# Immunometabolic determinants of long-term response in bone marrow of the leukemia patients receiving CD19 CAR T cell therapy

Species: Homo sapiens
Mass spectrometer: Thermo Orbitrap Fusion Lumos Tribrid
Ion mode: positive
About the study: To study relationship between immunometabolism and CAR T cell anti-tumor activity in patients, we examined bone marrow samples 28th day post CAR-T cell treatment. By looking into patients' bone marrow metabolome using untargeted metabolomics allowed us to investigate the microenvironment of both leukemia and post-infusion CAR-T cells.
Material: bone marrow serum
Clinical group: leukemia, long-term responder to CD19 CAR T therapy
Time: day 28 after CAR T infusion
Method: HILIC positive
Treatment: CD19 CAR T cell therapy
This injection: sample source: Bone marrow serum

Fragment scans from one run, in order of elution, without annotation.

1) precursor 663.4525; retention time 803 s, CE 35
mz 251.047 intens 6.2 | mz 327.078 intens 55.9 | mz 383.140 intens 73.0 | mz 439.203 intens 65.4 | mz 495.265 intens 100.0 | mz 495.308 intens 3.0 | mz 551.328 intens 30.4 | mz 607.390 intens 32.3 | mz 663.453 intens 22.5

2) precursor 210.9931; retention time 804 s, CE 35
mz 43.018 intens 54.2 | mz 53.057 intens 46.2 | mz 55.054 intens 84.9 | mz 63.942 intens 62.2 | mz 67.054 intens 79.1 | mz 69.070 intens 100.0 | mz 81.070 intens 88.9 | mz 95.085 intens 80.9 | mz 174.900 intens 48.9

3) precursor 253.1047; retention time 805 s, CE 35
mz 89.059 intens 21.4 | mz 127.955 intens 28.5 | mz 128.956 intens 31.1 | mz 145.966 intens 22.7 | mz 146.966 intens 50.5 | mz 161.184 intens 21.5 | mz 188.978 intens 53.7 | mz 238.081 intens 51.9 | mz 241.022 intens 23.0 | mz 253.104 intens 100.0

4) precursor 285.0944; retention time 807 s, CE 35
mz 70.080 intens 19.1 | mz 105.141 intens 14.7 | mz 123.130 intens 17.0 | mz 168.073 intens 14.9 | mz 180.211 intens 14.5 | mz 253.068 intens 52.7 | mz 257.062 intens 15.4 | mz 268.092 intens 23.6 | mz 285.094 intens 100.0

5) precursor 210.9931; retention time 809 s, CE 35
mz 43.018 intens 48.4 | mz 55.054 intens 50.4 | mz 62.037 intens 54.5 | mz 67.054 intens 100.0 | mz 81.070 intens 92.6 | mz 87.044 intens 53.9 | mz 87.973 intens 50.4 | mz 95.086 intens 78.2 | mz 109.072 intens 46.6 | mz 121.114 intens 49.0

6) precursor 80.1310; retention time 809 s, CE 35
mz 44.046 intens 37.8 | mz 52.977 intens 7.0 | mz 60.074 intens 26.1 | mz 62.088 intens 100.0

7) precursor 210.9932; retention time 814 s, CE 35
mz 55.054 intens 100.0 | mz 81.069 intens 64.4 | mz 95.085 intens 96.2 | mz 98.006 intens 58.3

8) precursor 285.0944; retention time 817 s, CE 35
mz 61.043 intens 33.1 | mz 251.096 intens 27.4 | mz 253.068 intens 53.3 | mz 257.063 intens 44.4 | mz 268.091 intens 60.6 | mz 285.094 intens 100.0

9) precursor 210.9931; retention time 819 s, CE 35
mz 52.931 intens 52.9 | mz 55.054 intens 100.0 | mz 67.054 intens 80.7 | mz 81.070 intens 96.8 | mz 93.070 intens 62.5 | mz 97.955 intens 54.1 | mz 156.802 intens 60.9

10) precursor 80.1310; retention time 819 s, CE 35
mz 42.042 intens 11.3 | mz 44.046 intens 33.0 | mz 60.074 intens 33.6 | mz 62.088 intens 100.0 | mz 72.103 intens 8.1

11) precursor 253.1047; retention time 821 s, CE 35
mz 127.956 intens 23.7 | mz 128.956 intens 20.0 | mz 145.966 intens 24.1 | mz 146.966 intens 40.0 | mz 164.977 intens 13.9 | mz 165.104 intens 11.3 | mz 188.978 intens 18.9 | mz 206.989 intens 14.7 | mz 238.080 intens 30.4 | mz 253.104 intens 100.0

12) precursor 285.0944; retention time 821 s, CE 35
mz 57.079 intens 14.8 | mz 62.052 intens 14.9 | mz 161.833 intens 14.6 | mz 217.089 intens 17.8 | mz 229.032 intens 16.1 | mz 253.067 intens 46.8 | mz 257.062 intens 18.3 | mz 268.091 intens 33.3 | mz 285.094 intens 100.0

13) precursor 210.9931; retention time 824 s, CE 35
mz 41.038 intens 48.6 | mz 43.018 intens 57.8 | mz 55.054 intens 100.0 | mz 67.054 intens 85.4 | mz 81.070 intens 73.5 | mz 95.085 intens 65.8 | mz 109.994 intens 37.6 | mz 164.069 intens 52.0

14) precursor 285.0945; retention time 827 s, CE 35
mz 66.055 intens 14.2 | mz 67.956 intens 13.9 | mz 78.105 intens 12.9 | mz 141.093 intens 17.3 | mz 196.823 intens 14.0 | mz 253.068 intens 40.1 | mz 257.062 intens 20.3 | mz 267.083 intens 17.7 | mz 268.091 intens 36.4 | mz 285.094 intens 100.0

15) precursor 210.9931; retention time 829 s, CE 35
mz 43.018 intens 75.4 | mz 55.054 intens 79.5 | mz 67.054 intens 100.0 | mz 81.070 intens 67.7 | mz 93.959 intens 42.3 | mz 95.085 intens 52.4 | mz 202.986 intens 43.1

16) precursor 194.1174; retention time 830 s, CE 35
mz 58.065 intens 60.8 | mz 106.846 intens 38.1 | mz 107.991 intens 30.6 | mz 114.043 intens 35.6 | mz 134.060 intens 48.6 | mz 135.044 intens 67.0 | mz 151.062 intens 100.0 | mz 176.961 intens 37.4 | mz 190.926 intens 33.5 | mz 194.117 intens 86.1

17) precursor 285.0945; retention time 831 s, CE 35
mz 162.204 intens 26.3 | mz 162.213 intens 24.0 | mz 253.068 intens 51.3 | mz 268.091 intens 59.5 | mz 285.094 intens 100.0

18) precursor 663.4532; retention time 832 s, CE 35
mz 251.046 intens 5.3 | mz 307.109 intens 4.1 | mz 327.078 intens 59.0 | mz 383.112 intens 3.9 | mz 383.140 intens 71.6 | mz 439.203 intens 75.1 | mz 495.265 intens 100.0 | mz 551.328 intens 30.0 | mz 607.390 intens 29.8 | mz 663.453 intens 20.2

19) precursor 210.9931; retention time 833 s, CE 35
mz 43.018 intens 49.0 | mz 44.995 intens 36.4 | mz 55.054 intens 100.0 | mz 67.054 intens 44.7 | mz 81.070 intens 49.1 | mz 95.085 intens 75.4 | mz 129.102 intens 40.9

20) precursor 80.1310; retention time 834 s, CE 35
mz 42.042 intens 10.8 | mz 44.046 intens 33.8 | mz 60.074 intens 36.0 | mz 61.092 intens 8.7 | mz 62.088 intens 100.0

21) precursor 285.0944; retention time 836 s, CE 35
mz 70.071 intens 12.5 | mz 100.919 intens 14.1 | mz 100.937 intens 15.8 | mz 204.154 intens 13.8 | mz 241.031 intens 14.9 | mz 253.068 intens 50.2 | mz 268.091 intens 51.9 | mz 285.094 intens 100.0

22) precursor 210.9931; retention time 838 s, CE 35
mz 52.943 intens 49.8 | mz 52.949 intens 39.1 | mz 55.054 intens 43.2 | mz 67.054 intens 100.0 | mz 69.070 intens 42.7 | mz 81.070 intens 85.2 | mz 95.085 intens 59.3

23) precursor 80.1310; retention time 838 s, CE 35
mz 44.046 intens 25.8 | mz 48.074 intens 9.1 | mz 60.074 intens 26.6 | mz 62.088 intens 100.0 | mz 74.987 intens 9.1

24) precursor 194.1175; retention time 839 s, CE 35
mz 43.033 intens 41.9 | mz 58.065 intens 94.1 | mz 79.043 intens 41.2 | mz 98.068 intens 48.9 | mz 107.049 intens 40.0 | mz 134.060 intens 75.3 | mz 151.062 intens 100.0 | mz 151.123 intens 40.2 | mz 166.086 intens 58.4 | mz 194.117 intens 64.6

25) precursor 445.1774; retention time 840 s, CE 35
mz 59.060 intens 12.8 | mz 73.028 intens 3.4 | mz 83.085 intens 3.4 | mz 201.046 intens 49.6 | mz 219.057 intens 100.0 | mz 245.072 intens 77.0 | mz 273.067 intens 8.6 | mz 291.078 intens 14.9 | mz 445.177 intens 18.8

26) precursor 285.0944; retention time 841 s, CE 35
mz 48.024 intens 26.1 | mz 96.121 intens 25.3 | mz 113.882 intens 23.2 | mz 253.068 intens 70.8 | mz 268.091 intens 43.8 | mz 285.094 intens 100.0

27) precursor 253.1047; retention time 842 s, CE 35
mz 85.945 intens 24.0 | mz 86.945 intens 15.6 | mz 127.956 intens 33.1 | mz 128.956 intens 34.0 | mz 145.966 intens 39.0 | mz 146.966 intens 75.4 | mz 188.978 intens 41.9 | mz 206.987 intens 24.8 | mz 238.081 intens 54.2 | mz 253.104 intens 100.0

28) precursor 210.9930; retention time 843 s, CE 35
mz 43.018 intens 56.2 | mz 55.010 intens 67.0 | mz 55.054 intens 68.0 | mz 67.054 intens 100.0 | mz 81.070 intens 87.4 | mz 82.081 intens 52.7 | mz 95.085 intens 68.1 | mz 123.060 intens 52.9

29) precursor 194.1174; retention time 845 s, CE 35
mz 58.065 intens 100.0 | mz 116.124 intens 35.4 | mz 134.060 intens 79.3 | mz 151.062 intens 89.3 | mz 180.072 intens 38.0 | mz 194.117 intens 54.7

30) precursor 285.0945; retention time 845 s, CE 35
mz 47.992 intens 16.2 | mz 62.018 intens 16.4 | mz 99.078 intens 14.8 | mz 116.981 intens 15.2 | mz 252.937 intens 16.8 | mz 253.067 intens 61.6 | mz 254.908 intens 16.2 | mz 257.064 intens 21.1 | mz 268.092 intens 45.5 | mz 285.094 intens 100.0

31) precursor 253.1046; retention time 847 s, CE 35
mz 85.945 intens 15.9 | mz 127.956 intens 26.1 | mz 128.956 intens 25.4 | mz 145.966 intens 30.8 | mz 146.966 intens 51.1 | mz 164.977 intens 19.9 | mz 188.978 intens 30.5 | mz 206.988 intens 25.9 | mz 238.080 intens 38.9 | mz 253.104 intens 100.0

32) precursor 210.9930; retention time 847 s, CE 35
mz 43.018 intens 57.8 | mz 52.984 intens 44.6 | mz 66.012 intens 44.2 | mz 67.054 intens 52.5 | mz 69.070 intens 47.4 | mz 77.063 intens 45.0 | mz 81.070 intens 100.0 | mz 82.871 intens 43.3 | mz 95.085 intens 74.4 | mz 109.101 intens 49.5

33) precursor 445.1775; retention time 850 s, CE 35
mz 59.060 intens 13.9 | mz 60.055 intens 3.5 | mz 83.085 intens 3.6 | mz 201.046 intens 48.7 | mz 219.057 intens 100.0 | mz 245.072 intens 77.0 | mz 273.067 intens 6.0 | mz 291.078 intens 16.2 | mz 445.177 intens 17.2

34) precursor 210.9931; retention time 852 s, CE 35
mz 43.997 intens 40.1 | mz 55.054 intens 52.3 | mz 67.054 intens 100.0 | mz 69.070 intens 52.3 | mz 79.054 intens 47.6 | mz 81.070 intens 45.0 | mz 91.000 intens 36.4 | mz 95.085 intens 81.8 | mz 150.998 intens 38.6 | mz 174.814 intens 34.6

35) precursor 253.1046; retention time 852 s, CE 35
mz 86.945 intens 21.5 | mz 127.956 intens 28.1 | mz 128.956 intens 24.4 | mz 145.966 intens 45.4 | mz 146.967 intens 56.2 | mz 187.977 intens 19.4 | mz 188.978 intens 38.0 | mz 206.988 intens 21.4 | mz 238.081 intens 37.4 | mz 253.104 intens 100.0

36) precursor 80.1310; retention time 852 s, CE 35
mz 44.046 intens 37.4 | mz 56.013 intens 8.1 | mz 60.074 intens 26.5 | mz 62.088 intens 100.0 | mz 75.043 intens 8.2

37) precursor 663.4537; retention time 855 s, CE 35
mz 147.117 intens 3.1 | mz 251.047 intens 5.6 | mz 327.078 intens 59.8 | mz 383.140 intens 75.8 | mz 439.203 intens 75.6 | mz 495.265 intens 100.0 | mz 551.328 intens 26.7 | mz 607.390 intens 31.5 | mz 663.453 intens 19.2

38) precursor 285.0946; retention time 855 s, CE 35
mz 85.015 intens 19.4 | mz 103.986 intens 19.1 | mz 144.872 intens 19.5 | mz 229.031 intens 23.4 | mz 241.069 intens 27.9 | mz 253.068 intens 64.8 | mz 257.063 intens 38.1 | mz 267.083 intens 20.1 | mz 268.091 intens 60.4 | mz 285.094 intens 100.0

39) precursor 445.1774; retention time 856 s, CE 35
mz 59.060 intens 8.2 | mz 201.046 intens 46.1 | mz 219.056 intens 100.0 | mz 245.072 intens 83.3 | mz 273.066 intens 6.4 | mz 291.078 intens 13.4 | mz 445.177 intens 17.1

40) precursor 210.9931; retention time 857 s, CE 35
mz 41.923 intens 33.0 | mz 43.018 intens 62.5 | mz 55.054 intens 68.0 | mz 67.054 intens 72.0 | mz 69.069 intens 45.1 | mz 81.070 intens 100.0 | mz 95.085 intens 76.6

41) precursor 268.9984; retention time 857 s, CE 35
mz 56.946 intens 8.9 | mz 90.034 intens 8.9 | mz 91.886 intens 8.3 | mz 104.992 intens 100.0 | mz 146.119 intens 8.4 | mz 185.041 intens 27.1 | mz 213.036 intens 53.3 | mz 225.036 intens 13.4 | mz 240.060 intens 10.1 | mz 241.068 intens 56.3

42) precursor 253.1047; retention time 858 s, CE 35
mz 86.945 intens 18.7 | mz 127.955 intens 31.7 | mz 128.956 intens 46.6 | mz 145.966 intens 38.7 | mz 146.966 intens 61.3 | mz 188.977 intens 36.6 | mz 206.988 intens 31.0 | mz 230.004 intens 17.2 | mz 238.081 intens 39.9 | mz 253.104 intens 100.0

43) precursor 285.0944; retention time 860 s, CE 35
mz 98.054 intens 17.4 | mz 155.849 intens 23.2 | mz 239.052 intens 19.3 | mz 241.067 intens 26.7 | mz 247.267 intens 17.6 | mz 253.067 intens 33.1 | mz 257.062 intens 40.0 | mz 263.879 intens 18.8 | mz 268.091 intens 62.8 | mz 285.094 intens 100.0

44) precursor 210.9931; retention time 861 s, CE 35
mz 43.018 intens 60.0 | mz 55.054 intens 100.0 | mz 57.935 intens 53.2 | mz 67.054 intens 85.4 | mz 69.070 intens 63.5 | mz 71.048 intens 48.6 | mz 81.070 intens 74.9 | mz 95.085 intens 71.6 | mz 109.958 intens 55.1 | mz 120.996 intens 43.3

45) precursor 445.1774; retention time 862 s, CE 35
mz 59.060 intens 12.3 | mz 83.085 intens 4.5 | mz 201.046 intens 44.0 | mz 219.057 intens 100.0 | mz 245.072 intens 88.5 | mz 273.067 intens 8.8 | mz 291.078 intens 16.3 | mz 445.177 intens 16.1

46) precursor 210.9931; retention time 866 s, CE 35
mz 43.018 intens 71.1 | mz 49.964 intens 34.7 | mz 55.054 intens 85.1 | mz 67.054 intens 100.0 | mz 81.070 intens 98.5 | mz 95.085 intens 53.8 | mz 121.029 intens 35.7 | mz 179.127 intens 37.1

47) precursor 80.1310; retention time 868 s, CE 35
mz 44.046 intens 30.7 | mz 60.074 intens 33.2 | mz 62.088 intens 100.0 | mz 63.055 intens 8.6

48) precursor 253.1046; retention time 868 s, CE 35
mz 127.956 intens 32.2 | mz 128.956 intens 55.5 | mz 145.966 intens 34.8 | mz 146.966 intens 49.4 | mz 164.977 intens 27.3 | mz 187.977 intens 19.6 | mz 188.977 intens 23.7 | mz 206.988 intens 30.8 | mz 238.081 intens 38.6 | mz 253.104 intens 100.0

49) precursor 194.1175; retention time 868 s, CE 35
mz 42.938 intens 34.9 | mz 46.015 intens 39.9 | mz 49.013 intens 36.2 | mz 57.070 intens 39.3 | mz 58.065 intens 65.4 | mz 74.874 intens 37.0 | mz 80.939 intens 37.3 | mz 134.059 intens 100.0 | mz 151.062 intens 71.3 | mz 194.117 intens 73.5

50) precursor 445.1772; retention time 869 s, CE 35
mz 59.060 intens 14.4 | mz 83.085 intens 3.8 | mz 201.046 intens 51.5 | mz 219.057 intens 100.0 | mz 245.072 intens 76.3 | mz 273.068 intens 6.3 | mz 291.078 intens 17.2 | mz 445.177 intens 17.4

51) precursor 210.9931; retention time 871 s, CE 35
mz 45.070 intens 40.7 | mz 46.960 intens 43.4 | mz 55.054 intens 100.0 | mz 61.956 intens 53.9 | mz 67.054 intens 46.1 | mz 81.070 intens 58.4 | mz 95.085 intens 78.7 | mz 196.974 intens 47.0 | mz 199.154 intens 46.9 | mz 203.091 intens 51.6

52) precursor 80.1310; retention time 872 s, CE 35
mz 42.003 intens 9.6 | mz 44.046 intens 26.3 | mz 47.072 intens 9.3 | mz 53.038 intens 10.1 | mz 60.074 intens 30.4 | mz 61.092 intens 9.1 | mz 62.088 intens 100.0

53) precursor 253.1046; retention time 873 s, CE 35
mz 86.945 intens 25.0 | mz 127.956 intens 31.3 | mz 128.956 intens 41.3 | mz 145.966 intens 44.0 | mz 146.966 intens 90.4 | mz 164.977 intens 30.0 | mz 188.977 intens 40.6 | mz 206.988 intens 33.8 | mz 238.080 intens 40.9 | mz 253.104 intens 100.0

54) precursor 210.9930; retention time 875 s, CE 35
mz 43.018 intens 70.4 | mz 51.029 intens 41.7 | mz 55.054 intens 65.8 | mz 67.054 intens 100.0 | mz 81.070 intens 87.5 | mz 93.083 intens 42.7 | mz 95.085 intens 96.7 | mz 97.901 intens 41.1 | mz 135.054 intens 41.8 | mz 174.962 intens 43.9

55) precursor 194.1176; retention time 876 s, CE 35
mz 58.065 intens 85.7 | mz 97.113 intens 28.6 | mz 118.086 intens 29.0 | mz 125.851 intens 31.4 | mz 134.059 intens 68.1 | mz 151.062 intens 100.0 | mz 161.083 intens 31.8 | mz 166.086 intens 36.8 | mz 178.035 intens 27.3 | mz 194.117 intens 84.8

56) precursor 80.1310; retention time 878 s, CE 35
mz 44.046 intens 28.2 | mz 60.074 intens 19.0 | mz 61.092 intens 12.3 | mz 62.088 intens 100.0 | mz 73.970 intens 8.2

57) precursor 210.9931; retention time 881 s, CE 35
mz 43.018 intens 55.9 | mz 55.054 intens 62.6 | mz 67.054 intens 79.8 | mz 81.070 intens 79.5 | mz 95.086 intens 100.0 | mz 104.103 intens 39.7 | mz 197.076 intens 47.1

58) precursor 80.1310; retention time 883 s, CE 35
mz 42.042 intens 12.4 | mz 44.046 intens 31.3 | mz 60.074 intens 32.4 | mz 62.088 intens 100.0 | mz 72.875 intens 8.4

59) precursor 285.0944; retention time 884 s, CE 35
mz 63.082 intens 12.1 | mz 117.965 intens 12.4 | mz 229.031 intens 15.8 | mz 253.068 intens 38.1 | mz 257.063 intens 27.6 | mz 267.082 intens 20.0 | mz 268.091 intens 41.3 | mz 279.706 intens 13.5 | mz 285.094 intens 100.0

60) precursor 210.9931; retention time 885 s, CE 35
mz 43.018 intens 52.8 | mz 50.978 intens 35.8 | mz 55.054 intens 100.0 | mz 81.070 intens 84.5 | mz 93.070 intens 58.3 | mz 95.085 intens 86.6 | mz 97.013 intens 38.3 | mz 109.101 intens 51.8
